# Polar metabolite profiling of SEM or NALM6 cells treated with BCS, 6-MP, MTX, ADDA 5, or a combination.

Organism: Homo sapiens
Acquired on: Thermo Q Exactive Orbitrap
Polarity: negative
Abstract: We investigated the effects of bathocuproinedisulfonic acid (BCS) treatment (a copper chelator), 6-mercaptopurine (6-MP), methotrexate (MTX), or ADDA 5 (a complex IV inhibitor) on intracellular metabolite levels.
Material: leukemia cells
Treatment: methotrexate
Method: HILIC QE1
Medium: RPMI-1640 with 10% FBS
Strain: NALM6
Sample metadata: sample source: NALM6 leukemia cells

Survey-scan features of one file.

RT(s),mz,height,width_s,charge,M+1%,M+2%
536,276.073,6.2e5,6,-,-,-
536,379.033,6.2e5,6,-,-,-
536,335.044,5.8e5,6,-,-,-
536,172.025,5.7e5,19,-,-,-
536,137.024,5.2e5,18,-,-,-
536,377.018,5.1e5,6,-,-,-
536,291.019,4.6e5,6,-,-,-
536,229.036,4.5e5,5,-,-,-
536,337.056,4.4e5,5,-,-,-
536,230.067,4.2e5,3,-,-,-
536,295.970,4.2e5,7,-,-,-
536,231.051,4.0e5,7,-,-,-
538,105.019,6.3e6,16,-,-,-
538,99.009,5.5e6,8,-,-,-
538,144.030,1.1e6,18,-,-,-
541,382.081,5.6e5,8,-,-,-
543,83.014,4.6e6,6,-,-,-
543,119.035,2.9e6,6,-,-,-
543,71.014,2.4e6,10,-,-,-
543,385.063,2.0e6,5,1,16,-
543,210.034,1.7e6,6,-,-,-
543,339.057,1.4e6,8,1,11,10
543,130.999,1.4e6,6,-,-,-
543,88.012,1.4e6,6,-,-,-
543,112.012,1.3e6,6,-,-,-
543,149.034,1.3e6,6,-,-,-
543,131.024,1.2e6,6,-,-,-
543,152.981,9.2e5,6,-,-,-
543,337.042,9.2e5,4,-,-,-
543,207.015,8.8e5,6,-,-,-
543,217.016,8.6e5,6,-,-,-
543,133.014,8.4e5,10,-,-,-
543,98.025,8.2e5,6,-,-,-
543,147.035,7.8e5,5,-,-,-
543,166.015,7.6e5,19,-,-,-
543,86.001,6.8e5,6,-,-,-
543,267.073,6.6e5,3,-,-,-
543,365.054,6.5e5,6,-,-,-
543,265.057,6.4e5,9,-,-,-
543,169.014,6.1e5,6,-,-,-
543,211.035,5.5e5,6,-,-,-
543,347.043,5.3e5,13,-,-,-
543,381.049,4.8e5,8,-,-,-
543,276.988,4.8e5,3,-,-,-
544,154.999,3.5e6,19,-,-,-
544,426.023,3.5e6,8,1,12,-
544,154.015,2.8e6,13,-,-,-
544,302.534,2.6e6,6,2,34,-
544,126.020,1.8e6,18,-,-,-
544,100.041,1.3e6,6,-,-,-
544,313.045,1.2e6,6,-,-,-
544,166.044,1.0e6,6,-,-,-
544,405.030,9.7e5,8,-,-,-
544,129.030,8.9e5,10,-,-,-
544,109.041,8.8e5,19,-,-,-
544,566.114,7.7e5,8,1,17,-
544,318.095,7.7e5,8,-,-,-
544,73.030,7.0e5,6,-,-,-
544,584.125,6.7e5,8,1,19,-
544,183.007,6.5e5,5,-,-,-
544,193.035,5.7e5,5,-,-,-
544,207.051,5.6e5,6,-,-,-
544,200.998,5.4e5,19,-,-,-
544,136.033,5.1e5,5,-,-,-
544,465.089,4.9e5,9,-,-,-
544,100.012,4.7e5,6,-,-,-
544,116.035,4.7e5,10,-,-,-
546,144.007,3.7e6,5,-,-,-
549,420.072,1.5e6,5,-,-,-
549,337.042,7.7e5,4,-,-,-
556,390.037,6.6e6,6,-,-,-
556,146.022,4.9e6,6,-,-,-
556,426.058,4.6e6,10,-,-,-
556,367.052,3.1e6,3,-,-,-
556,302.534,3.0e6,3,2,31,-
556,144.007,2.7e6,6,-,-,-
556,138.986,2.3e6,6,-,-,-
556,426.023,2.1e6,3,1,8,18
556,320.063,2.1e6,3,1,8,-
556,425.004,2.1e6,10,-,-,-
556,174.017,2.0e6,8,-,-,-
556,423.040,1.8e6,3,-,-,-
556,128.012,1.7e6,6,-,-,-
556,180.028,1.7e6,5,-,-,-
556,385.063,1.7e6,3,1,17,10
556,586.993,1.5e6,4,1,18,14
556,441.050,1.5e6,3,1,15,-
556,341.073,1.5e6,3,-,-,-
556,350.976,1.4e6,4,-,-,-
556,152.989,1.4e6,6,-,-,-
556,338.074,1.3e6,3,1,13,-
556,302.052,1.3e6,6,-,-,-
556,343.029,1.3e6,3,1,15,-
556,443.014,1.2e6,9,1,19,-
556,341.975,1.2e6,10,-,-,-
556,73.017,1.2e6,5,-,-,-
556,281.028,1.2e6,10,-,-,-
556,291.084,9.2e5,3,-,-,-
556,361.040,9.2e5,3,1,33,-
556,599.021,9.1e5,9,1,33,-
556,229.987,8.7e5,3,-,-,-
556,100.017,8.5e5,5,-,-,-
556,502.981,6.8e5,11,1,8,-
556,251.018,6.6e5,6,-,-,-
556,435.078,6.1e5,3,-,-,-
556,364.992,5.8e5,3,-,-,-
556,275.041,5.7e5,6,-,-,-
556,304.061,5.6e5,3,-,-,-
556,125.996,5.1e5,5,-,-,-
556,113.996,5.1e5,5,-,-,-
556,256.047,4.9e5,6,-,-,-
556,361.019,4.9e5,9,-,-,-
556,84.009,4.8e5,6,-,-,-
556,375.038,4.8e5,4,-,-,-
556,274.057,4.7e5,6,-,-,-
556,613.141,4.5e5,6,1,50,-
556,253.051,4.4e5,10,-,-,-
556,202.036,4.4e5,6,-,-,-
556,100.988,4.4e5,6,-,-,-
556,583.061,4.2e5,9,1,12,-
556,279.948,4.0e5,6,-,-,-
556,276.988,4.0e5,5,-,-,-
556,222.041,4.0e5,6,-,-,-
556,605.004,3.9e5,5,1,52,-
556,520.992,3.9e5,15,-,-,-
556,439.014,3.9e5,5,-,-,-
557,105.019,6.7e6,6,1,4,-
557,154.999,3.4e6,15,-,-,-
557,169.992,3.3e6,15,-,-,-
557,138.020,3.1e6,15,-,-,-
557,154.015,2.6e6,15,-,-,-
557,123.999,1.7e6,15,-,-,-
557,103.004,1.2e6,10,-,-,-
557,197.003,7.2e5,15,-,-,-
557,144.030,6.2e5,15,-,-,-
559,368.009,6.0e6,3,-,-,-
559,126.020,1.7e6,15,-,-,-
559,279.940,1.7e6,10,-,-,-
559,278.948,1.2e6,13,-,-,-
559,405.029,1.1e6,6,-,-,-
559,393.038,9.4e5,10,-,-,-
559,617.031,9.0e5,10,-,-,-
559,465.089,6.0e5,6,-,-,-
562,390.037,5.5e6,4,-,-,-
562,606.076,5.3e6,3,-,-,-
562,294.084,2.4e6,8,-,-,-
562,366.068,1.5e6,9,-,-,-
562,255.233,1.2e6,6,-,-,-
562,277.057,1.2e6,11,1,11,-
562,276.073,9.6e5,4,-,-,-
562,382.063,8.7e5,4,1,32,-
562,601.072,6.4e5,10,-,-,-
562,337.090,5.9e5,4,-,-,-
562,258.062,5.6e5,4,-,-,-
562,363.069,5.6e5,4,-,-,-
562,263.018,4.2e5,4,-,-,-
562,230.067,4.1e5,4,-,-,-
562,283.265,4.0e5,11,-,-,-
562,557.112,3.9e5,6,-,-,-
567,227.961,1.9e6,5,-,-,-
567,366.971,1.2e6,5,1,12,-
567,421.025,1.2e6,5,-,-,-
567,277.018,1.1e6,10,-,-,-
567,365.084,7.0e5,5,1,28,-
567,377.034,6.5e5,5,-,-,-
567,222.041,5.8e5,4,-,-,-
568,321.047,6.9e5,16,-,-,-
569,245.972,7.2e6,3,1,8,3
569,306.986,6.6e6,4,1,14,-
569,415.038,6.0e6,4,1,13,3
569,424.043,5.6e6,5,-,-,-
569,302.052,3.3e6,4,1,14,-
569,183.971,2.8e6,5,-,-,-
569,440.999,2.5e6,4,1,13,-
569,112.012,2.1e6,5,-,-,-
569,228.997,2.1e6,8,-,-,-
569,399.042,2.0e6,4,1,12,-
569,335.017,1.5e6,4,1,10,10
569,381.982,1.4e6,3,1,12,-
569,382.966,1.3e6,4,-,-,-
569,437.019,1.3e6,9,1,23,-
569,417.053,1.3e6,5,1,13,-
569,106.023,1.2e6,5,-,-,-
569,379.033,1.2e6,4,-,-,-
569,155.993,1.2e6,5,-,-,-
569,166.015,1.2e6,6,-,-,-
569,504.010,1.1e6,5,-,-,-
569,438.983,1.1e6,3,1,14,-
569,481.040,1.0e6,13,2,47,-
569,118.999,9.8e5,6,-,-,-
569,129.015,9.6e5,5,-,-,-
569,520.005,9.5e5,4,1,3,-
569,170.046,9.3e5,6,-,-,-
569,381.543,9.2e5,5,-,-,-
569,189.021,9.1e5,6,-,-,-
569,72.993,8.7e5,6,-,-,-
569,363.038,8.6e5,4,-,-,-
569,305.052,7.0e5,4,-,-,-
569,86.025,6.8e5,6,-,-,-
569,518.976,6.7e5,3,-,-,-
569,602.988,6.6e5,5,1,21,-
569,335.074,6.0e5,4,-,-,-
569,86.001,5.8e5,5,-,-,-
569,293.176,5.7e5,4,-,-,-
569,76.012,5.7e5,5,-,-,-
569,377.017,5.7e5,4,-,-,-
569,397.964,5.4e5,4,-,-,-
569,233.011,5.4e5,4,-,-,-
569,76.970,5.2e5,5,-,-,-
569,615.015,5.2e5,9,1,27,-
569,409.099,5.2e5,5,-,-,-
569,381.049,5.1e5,5,-,-,-
569,456.994,4.8e5,3,-,-,-
569,453.994,4.7e5,10,-,-,-
569,396.971,4.4e5,5,-,-,-
569,378.037,4.2e5,3,-,-,-
569,137.025,4.2e5,6,-,-,-
569,325.079,4.1e5,4,-,-,-
569,260.041,4.1e5,4,-,-,-
569,223.025,4.0e5,5,-,-,-
572,146.022,3.6e6,7,-,-,-
572,174.017,3.4e6,5,-,-,-
572,198.990,2.4e6,8,-,-,-
572,144.007,2.3e6,7,-,-,-
572,103.004,1.4e6,6,-,-,-
572,275.014,3.9e5,3,-,-,-
578,87.009,5.4e6,3,-,-,-
578,101.025,3.7e6,3,-,-,-
578,245.972,3.5e6,4,-,-,-
578,306.986,2.6e6,3,-,-,-
578,257.982,2.5e6,4,1,13,-
578,130.023,1.5e6,5,-,-,-
578,227.961,9.3e5,5,-,-,-
578,333.060,4.7e5,10,-,-,-
578,276.073,3.9e5,5,-,-,-
583,99.009,2.1e6,5,-,-,-
583,73.017,1.2e6,5,-,-,-
583,100.041,1.1e6,5,-,-,-
583,89.024,1.0e6,5,-,-,-
583,76.988,6.0e5,5,-,-,-
583,180.027,5.6e5,6,-,-,-
590,275.022,5.9e6,4,1,8,-
590,377.018,5.1e6,3,1,13,2
590,306.986,4.3e6,11,-,-,-
590,362.006,3.4e6,4,-,-,-
590,318.016,3.2e6,4,-,-,-
590,395.028,3.1e6,7,1,14,4
590,333.028,2.9e6,3,1,10,5
590,302.052,2.9e6,4,-,-,-
590,257.982,2.7e6,12,-,-,-
590,169.992,2.6e6,24,-,-,-
590,351.038,2.0e6,8,1,11,-
590,348.026,1.9e6,7,-,-,-
590,274.026,1.3e6,5,-,-,-
590,247.027,1.3e6,4,-,-,-
590,335.976,1.3e6,10,1,11,-
590,227.961,1.2e6,9,-,-,-
590,245.972,1.2e6,3,-,-,-
590,376.021,1.2e6,4,-,-,-
590,381.982,1.1e6,12,-,-,-
590,255.233,8.9e5,11,-,-,-
590,361.023,7.9e5,7,-,-,-
590,394.032,7.3e5,8,-,-,-
590,321.028,7.1e5,7,-,-,-
590,141.019,7.0e5,11,-,-,-
590,305.033,6.9e5,4,-,-,-
590,294.084,6.8e5,8,-,-,-
590,332.031,6.8e5,6,-,-,-
590,382.966,6.1e5,10,-,-,-
590,350.042,4.9e5,8,-,-,-
590,291.017,4.8e5,4,-,-,-
590,365.018,4.6e5,10,-,-,-
590,228.997,4.4e5,4,-,-,-
590,154.981,4.3e5,16,-,-,-
590,308.982,4.2e5,3,-,-,-
590,229.977,3.9e5,11,-,-,-
591,182.010,4.4e6,19,-,-,-
591,138.020,3.8e6,11,-,-,-
591,106.996,2.7e6,11,-,-,-
591,213.982,2.6e6,28,1,8,-
591,154.999,1.2e6,18,-,-,-
591,126.020,1.2e6,18,-,-,-
591,153.031,5.4e5,18,-,-,-
591,123.009,5.0e5,21,-,-,-
591,114.020,3.9e5,26,-,-,-
593,273.073,4.2e6,10,1,11,-
593,174.017,2.4e6,11,-,-,-
593,73.017,2.4e6,8,-,-,-
593,345.058,2.2e6,10,1,14,5
593,165.041,2.1e6,15,-,-,-
593,123.999,2.1e6,18,-,-,-
593,465.089,1.8e6,5,1,16,1
593,243.063,1.7e6,5,1,9,-
593,161.046,1.5e6,10,-,-,-
593,136.040,1.2e6,21,-,-,-
593,144.007,9.6e5,8,-,-,-
593,366.971,9.0e5,11,-,-,-
593,180.028,8.6e5,11,-,-,-
593,100.017,7.4e5,6,-,-,-
593,99.033,7.3e5,8,-,-,-
593,259.985,5.7e5,10,-,-,-
593,125.025,5.7e5,8,-,-,-
593,140.035,5.6e5,16,-,-,-
593,197.003,5.5e5,24,-,-,-
593,152.036,4.9e5,18,-,-,-
593,134.047,4.9e5,13,-,-,-
593,307.990,4.8e5,11,-,-,-
593,190.036,4.4e5,15,-,-,-
593,169.014,4.2e5,11,-,-,-
593,396.972,4.2e5,7,-,-,-
593,168.013,4.2e5,19,-,-,-
593,409.100,4.0e5,5,-,-,-
593,200.998,4.0e5,21,-,-,-
593,435.079,3.9e5,8,-,-,-
595,192.052,1.2e6,11,-,-,-
595,109.041,1.0e6,23,-,-,-
595,152.989,6.1e5,24,-,-,-
595,242.055,6.0e5,7,-,-,-
595,212.075,5.3e5,19,-,-,-
595,364.992,5.2e5,11,-,-,-
595,170.010,4.6e5,18,-,-,-
595,177.031,4.2e5,19,-,-,-
595,185.987,4.0e5,18,-,-,-
599,170.994,4.3e6,6,-,-,-
599,115.004,3.9e6,6,-,-,-
599,99.009,3.9e6,11,-,-,-
599,173.009,3.3e6,19,-,-,-
599,88.004,9.8e5,13,-,-,-
599,74.025,8.6e5,11,-,-,-
599,85.004,4.9e5,18,-,-,-
599,266.982,3.9e5,4,-,-,-
601,392.016,5.3e6,3,-,-,-
601,365.084,4.6e6,4,1,12,4
601,306.986,4.2e6,3,1,20,-
601,407.028,3.8e6,4,-,-,-
601,110.025,2.3e6,21,-,-,-
601,335.017,1.5e6,3,1,15,11
601,379.033,1.4e6,3,1,14,-
601,379.966,1.3e6,3,1,12,7
601,266.089,1.2e6,3,1,12,-
601,129.031,1.1e6,18,-,-,-
601,338.074,1.1e6,10,1,13,-
601,122.025,9.9e5,21,-,-,-
601,406.032,9.8e5,3,-,-,-
601,155.993,9.3e5,18,-,-,-
601,335.074,9.1e5,6,1,16,-
601,166.015,8.7e5,19,-,-,-
601,164.057,8.6e5,11,-,-,-
601,307.048,7.8e5,23,-,-,-
601,243.063,7.6e5,3,-,-,-
601,321.047,6.8e5,11,1,16,-
601,424.042,5.7e5,3,-,-,-
601,245.972,5.5e5,3,-,-,-
601,135.057,5.1e5,15,-,-,-
601,277.057,4.4e5,11,-,-,-
601,198.004,4.3e5,16,-,-,-
601,277.038,4.2e5,5,-,-,-
601,183.013,4.1e5,18,-,-,-
601,378.037,3.9e5,11,-,-,-
601,84.009,3.9e5,6,-,-,-
603,134.047,3.9e5,11,-,-,-
606,135.025,1.5e6,6,-,-,-
607,437.019,1.8e6,5,1,12,5
607,257.982,1.1e6,5,-,-,-
607,415.037,3.3e6,5,1,16,3
607,456.993,1.7e6,5,1,17,10
607,228.997,1.2e6,10,-,-,-
607,266.981,4.1e5,5,-,-,-
609,565.049,2.2e6,13,-,-,-
612,566.052,4.0e5,13,1,24,-
612,426.022,1.5e6,10,-,-,-
612,228.997,9.7e5,5,-,-,-
612,282.021,6.1e5,5,-,-,-
617,263.977,6.1e5,9,-,-,-
617,458.041,5.8e5,13,-,-,-
617,264.474,4.6e5,9,-,-,-
617,423.047,4.4e5,10,-,-,-
617,367.487,4.0e5,15,2,22,-
622,415.037,1.4e6,3,-,-,-
622,188.020,8.6e5,7,-,-,-
624,393.013,5.3e6,3,1,12,4
624,127.004,4.8e6,13,1,6,-
624,306.986,4.6e6,3,1,12,9
624,106.996,4.2e6,7,-,-,-
624,351.038,3.3e6,3,1,13,-
624,263.476,3.2e6,4,2,19,-
624,527.958,3.2e6,3,1,22,17
624,123.999,2.7e6,7,-,-,-
624,407.028,2.6e6,3,1,12,-
624,115.004,2.5e6,7,-,-,-
624,426.022,1.9e6,5,1,10,-
624,379.033,1.9e6,3,1,12,-
624,335.017,1.7e6,3,1,16,8
624,302.052,1.6e6,3,1,12,-
624,279.053,1.5e6,4,1,7,9
624,103.004,1.4e6,7,-,-,-
624,307.048,1.3e6,3,-,-,-
624,392.016,1.2e6,3,-,-,-
624,437.019,1.2e6,4,1,24,-
624,179.056,1.0e6,21,-,-,-
